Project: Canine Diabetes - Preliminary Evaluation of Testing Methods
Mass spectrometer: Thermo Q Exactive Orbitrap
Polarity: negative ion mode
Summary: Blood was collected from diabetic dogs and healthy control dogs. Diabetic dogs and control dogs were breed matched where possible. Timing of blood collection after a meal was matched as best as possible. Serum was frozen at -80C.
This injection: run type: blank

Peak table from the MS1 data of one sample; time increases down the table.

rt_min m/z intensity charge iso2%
5.12 170.9417 2.5e4 - -
5.12 156.9625 3.3e4 - -
5.12 138.9648 3.1e4 - -
5.12 263.9390 2.5e4 - -
5.14 195.8109 2.3e4 - -
5.14 90.9800 3.1e4 - -
5.15 89.0750 3.4e4 - -
5.15 157.9786 3.0e4 - -
5.15 219.9492 2.4e4 - -
5.17 144.9772 2.7e4 - -
5.20 256.9006 2.2e4 - -
5.22 88.8995 3.1e4 - -
5.22 231.9782 2.7e4 - -
5.23 170.9417 2.4e4 - -
5.23 186.9647 1.5e5 - -
5.23 148.9545 7.3e4 - -
5.23 120.0019 2.5e4 - -
5.23 144.9916 2.3e4 - -
5.23 144.9447 2.1e4 - -
5.24 91.0259 3.2e4 - -
5.24 256.9550 3.1e4 - -
5.25 178.9576 6.4e4 - -
5.25 180.8810 2.5e4 - -
5.25 352.9307 2.2e4 - -
5.25 90.9804 3.1e4 - -
5.25 78.9585 2.1e4 - -
5.29 75.0081 9.2e4 - -
5.29 524.8633 2.1e4 - -
5.30 88.8987 5.1e4 - -
5.30 89.0752 6.0e4 - -
5.32 92.9277 2.1e4 - -
5.35 117.0192 2.7e4 - -
5.35 136.9096 2.3e4 - -
5.36 88.8994 2.8e4 - -
5.37 118.9872 5.9e4 - -
5.37 328.9075 2.5e4 - -
5.38 138.9648 2.8e4 - -
5.39 144.9775 3.2e4 - -
5.43 374.9126 3.2e4 - -
5.43 203.9831 2.3e4 - -
5.44 88.8992 2.8e4 - -
5.44 238.8916 2.4e4 - -
5.44 230.9758 2.1e4 - -
5.46 100.9879 1.3e5 - -
5.48 256.9006 2.1e4 - -
5.49 184.9702 2.8e4 - -
5.49 231.8944 2.5e4 - -
5.51 88.8992 2.7e4 - -
5.51 89.0749 3.2e4 - -
5.52 202.9692 4.3e4 - -
5.52 78.9586 2.1e4 - -
5.53 263.9392 2.2e4 - -
5.55 90.9809 3.3e4 - -
5.57 89.0751 4.3e4 - -
5.58 91.0261 3.5e4 - -
5.58 180.9989 2.8e4 - -
5.58 170.9416 2.5e4 - -
5.58 91.0268 2.7e4 - -
5.59 238.8915 2.2e4 - -
5.59 246.9443 2.2e4 - -
5.64 89.0746 5.0e4 - -
5.64 88.8995 3.7e4 - -
5.64 184.9701 2.7e4 - -
5.64 257.8190 2.5e4 - -
5.65 89.0767 3.1e4 - -
5.65 88.9011 2.4e4 - -
5.65 100.9878 1.0e5 - -
5.66 103.9988 2.2e4 - -
5.67 248.9602 2.6e4 - -
5.67 136.9097 2.2e4 - -
5.70 88.8991 3.2e4 - -
5.70 89.0752 4.3e4 - -
5.71 100.9878 9.5e4 - -
5.74 90.9803 3.5e4 - -
5.74 144.9775 2.5e4 - -
5.75 111.9733 2.5e4 - -
5.75 93.0075 1.0e5 - -
5.76 219.9491 2.5e4 - -
5.77 100.9879 8.7e4 - -
5.78 91.0263 3.2e4 - -
5.78 195.8109 2.2e4 - -
5.79 188.9327 2.1e4 - -
5.80 100.9879 8.3e4 - -
5.81 89.0747 4.9e4 - -
5.81 102.9486 2.2e4 - -
5.82 88.8993 4.6e4 - -
5.86 100.9879 8.2e4 - -
5.87 189.9991 5.4e4 - -
5.87 231.9552 3.7e4 - -
5.88 92.0250 1.1e5 - -
5.88 231.9315 2.3e4 - -
5.90 90.9801 3.3e4 - -
5.90 138.9648 2.2e4 - -
5.91 92.0249 9.2e4 - -
5.92 195.8109 2.2e4 - -
5.93 92.0250 1.1e5 - -
5.94 94.9945 3.1e4 - -
5.94 89.0743 2.2e4 - -
5.95 90.9802 3.5e4 - -
5.97 92.0250 1.3e5 - -
5.97 127.9992 4.4e4 - -
5.97 100.9879 6.2e4 - -
5.97 201.0150 5.0e4 - -
5.98 88.8996 3.2e4 - -
5.99 92.0250 1.4e5 - -
6.00 197.8078 2.9e4 - -
6.00 148.0251 1.0e5 - -
6.00 103.0146 1.1e5 - -
6.01 198.9362 1.2e5 - -
6.01 146.0096 8.2e4 - -
6.01 149.0090 4.5e4 - -
6.03 89.0100 1.3e5 - -
6.04 101.0072 5.4e4 - -
6.04 158.0093 5.9e4 - -
6.04 174.0042 4.3e4 - -
6.05 184.9701 2.6e4 - -
6.08 302.8983 2.1e4 - -
6.11 89.0751 2.8e4 - -
6.11 88.8991 2.7e4 - -
6.13 155.0098 5.3e4 - -
6.14 211.9810 3.5e4 - -
6.19 88.8993 2.4e4 - -
6.19 255.8220 2.3e4 - -
6.20 86.0072 3.4e4 - -
6.21 185.0202 2.8e4 - -
6.21 115.9989 5.6e4 - -
6.22 302.8982 2.1e4 - -
6.22 88.9654 1.3e5 - -
6.23 74.0241 2.2e4 - -
6.23 231.0256 3.4e4 - -
6.24 305.9415 2.2e4 - -
6.25 88.9652 1.3e5 - -
6.25 90.9802 3.5e4 - -
6.26 132.0302 1.2e5 - -
6.27 89.0751 3.4e4 - -
6.28 88.8992 3.2e4 - -
6.31 124.0039 2.1e4 - -
6.33 99.0196 1.1e5 - -
6.33 173.0202 2.1e4 - -
6.34 246.9448 2.3e4 - -
6.34 112.0039 1.0e5 - -
6.34 88.9663 1.0e5 - -
6.35 99.0197 1.0e5 - -
6.38 99.0196 1.0e5 - -
6.38 99.0085 3.1e4 - -
6.38 286.9332 2.7e4 - -
6.40 308.9151 2.3e4 - -
6.41 96.9598 8.8e4 - -
6.42 97.0039 5.5e4 - -
6.43 99.0197 1.2e5 - -
6.43 138.0309 6.8e4 - -
6.44 160.0250 4.0e4 - -
6.44 142.0145 6.4e4 - -
6.45 90.9800 3.4e4 - -
6.47 136.9323 3.4e4 - -
6.48 118.0145 1.5e5 - -
6.48 187.0359 5.9e4 - -
6.48 89.0101 1.1e5 - -
6.49 169.0254 8.0e4 - -
6.49 102.0194 9.1e4 - -
6.49 184.0362 2.1e4 - -
6.50 126.0197 6.6e4 - -
6.50 115.0148 5.6e4 - -
6.50 139.0149 5.4e4 - -
6.50 109.0041 2.2e4 - -
6.52 105.0190 2.6e4 - -
6.52 242.0418 3.3e4 - -
6.54 90.9813 2.8e4 - -
6.58 96.0087 7.8e4 - -
6.58 99.0197 1.3e5 - -
6.58 144.0302 6.8e4 - -
6.59 117.0192 3.7e4 - -
6.61 127.0150 1.1e5 - -
6.61 171.0411 8.3e4 - -
6.61 157.0253 1.0e5 - -
6.61 137.0356 7.1e4 - -
6.61 131.0462 2.5e4 - -
6.62 91.0295 2.9e4 - -
6.62 215.0310 2.8e4 - -
6.63 199.9811 4.4e4 - -
6.64 88.9650 8.5e4 - -
6.64 90.9798 3.6e4 - -
6.65 145.0254 3.1e4 - -
6.65 115.0400 2.8e4 - -
6.67 128.0101 2.1e4 - -
6.68 99.0197 1.4e5 - -
6.68 96.0087 8.4e4 - -
6.68 210.0519 2.2e4 - -
6.69 198.0519 2.7e4 - -
6.71 168.0414 4.3e4 - -
6.73 96.0087 7.4e4 - -
6.73 159.0410 3.3e4 - -
6.74 113.0355 1.4e5 1 -
6.74 129.0306 7.7e4 1 -
6.74 89.0099 7.5e4 - -
6.74 153.0305 7.1e4 - -
6.74 86.0243 5.9e4 - -
6.74 155.9914 5.8e4 - -
6.74 91.0260 3.7e4 - -
6.74 100.0400 3.4e4 - -
